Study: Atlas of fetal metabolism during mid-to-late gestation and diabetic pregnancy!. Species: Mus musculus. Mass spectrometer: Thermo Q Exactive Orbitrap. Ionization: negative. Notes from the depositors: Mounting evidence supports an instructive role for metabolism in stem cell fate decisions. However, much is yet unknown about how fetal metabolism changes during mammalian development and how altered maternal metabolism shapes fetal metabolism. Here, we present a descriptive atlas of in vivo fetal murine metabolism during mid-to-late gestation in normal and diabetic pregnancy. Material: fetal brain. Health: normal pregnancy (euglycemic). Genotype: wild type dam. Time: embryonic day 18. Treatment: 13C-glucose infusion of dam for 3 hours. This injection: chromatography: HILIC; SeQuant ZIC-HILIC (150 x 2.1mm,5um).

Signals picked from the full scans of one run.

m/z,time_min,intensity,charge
144.028,12.52,1.6e4,-
441.995,12.52,1.6e4,-
141.090,12.52,1.6e4,-
112.998,12.52,1.6e4,-
180.065,12.52,1.4e4,-
184.893,12.52,1.4e4,-
455.982,12.52,1.3e4,-
402.983,12.52,1.2e4,-
172.060,12.57,1.8e5,1
984.178,12.57,1.7e5,1
80.015,12.57,1.5e5,-
194.028,12.57,1.3e5,-
71.238,12.57,1.2e5,-
284.040,12.57,1.2e5,1
679.079,12.57,9.5e4,1
150.520,12.57,9.3e4,-
380.027,12.57,6.3e4,-
182.935,12.57,6.0e4,-
423.037,12.57,5.3e4,-
398.037,12.57,4.7e4,-
874.196,12.57,4.3e4,-
129.515,12.57,3.8e4,-
71.236,12.57,3.2e4,-
107.520,12.57,3.2e4,-
172.023,12.57,2.9e4,-
71.349,12.57,2.9e4,-
75.513,12.57,2.8e4,-
306.063,12.57,2.7e4,-
258.060,12.57,2.2e4,-
73.679,12.57,2.0e4,-
269.211,12.57,1.8e4,-
533.171,12.57,1.7e4,-
166.064,12.57,1.7e4,-
80.266,12.57,1.6e4,-
143.011,12.57,1.5e4,-
185.116,12.57,1.5e4,-
198.039,12.57,1.4e4,-
136.039,12.57,1.2e4,-
87.018,12.57,1.2e4,-
124.039,12.57,1.1e4,-
251.164,12.57,1.1e4,-
424.034,12.63,1.8e5,1
685.094,12.63,1.7e5,1
342.030,12.63,1.2e5,1
319.979,12.63,9.0e4,-
320.096,12.63,8.3e4,-
320.091,12.63,7.6e4,-
761.087,12.63,6.3e4,-
362.029,12.63,4.6e4,-
417.991,12.63,3.8e4,-
182.944,12.63,3.0e4,-
302.105,12.63,2.8e4,-
783.066,12.63,2.6e4,-
126.054,12.63,2.0e4,-
100.039,12.63,2.0e4,-
269.247,12.63,1.9e4,-
565.233,12.63,1.7e4,-
160.023,12.63,1.6e4,-
478.003,12.63,1.4e4,-
302.189,12.63,1.4e4,-
115.050,12.63,1.4e4,-
896.178,12.63,1.3e4,-
154.049,12.63,1.2e4,-
167.052,12.63,1.2e4,-
264.159,12.63,1.2e4,-
145.085,12.63,9.4e3,-
343.046,12.68,1.7e5,-
320.120,12.68,1.5e5,-
358.007,12.68,7.8e4,-
502.010,12.68,6.4e4,-
306.165,12.68,6.0e4,-
244.165,12.68,4.1e4,-
687.069,12.68,2.7e4,-
246.960,12.68,1.9e4,-
182.976,12.68,1.9e4,-
535.993,12.68,1.6e4,-
221.117,12.68,1.4e4,-
501.014,12.68,1.4e4,-
446.016,12.68,1.3e4,-
76.990,12.68,1.2e4,-
72.007,12.68,9.9e3,-
168.988,12.68,8.3e3,-
440.006,12.74,5.3e4,-
707.072,12.74,4.5e4,-
379.999,12.74,3.4e4,-
320.013,12.74,2.0e4,-
360.041,12.74,1.9e4,-
483.983,12.74,1.9e4,-
100.021,12.74,1.2e4,-
94.991,12.80,1.1e5,-
364.012,12.80,5.9e4,1
386.006,12.80,5.6e4,-
379.987,12.80,2.9e4,-
254.980,12.80,2.5e4,-
385.994,12.80,2.3e4,-
182.981,12.80,2.2e4,-
182.996,12.80,2.1e4,-
184.951,12.80,2.0e4,-
201.086,12.80,1.5e4,-
361.149,12.80,1.4e4,-
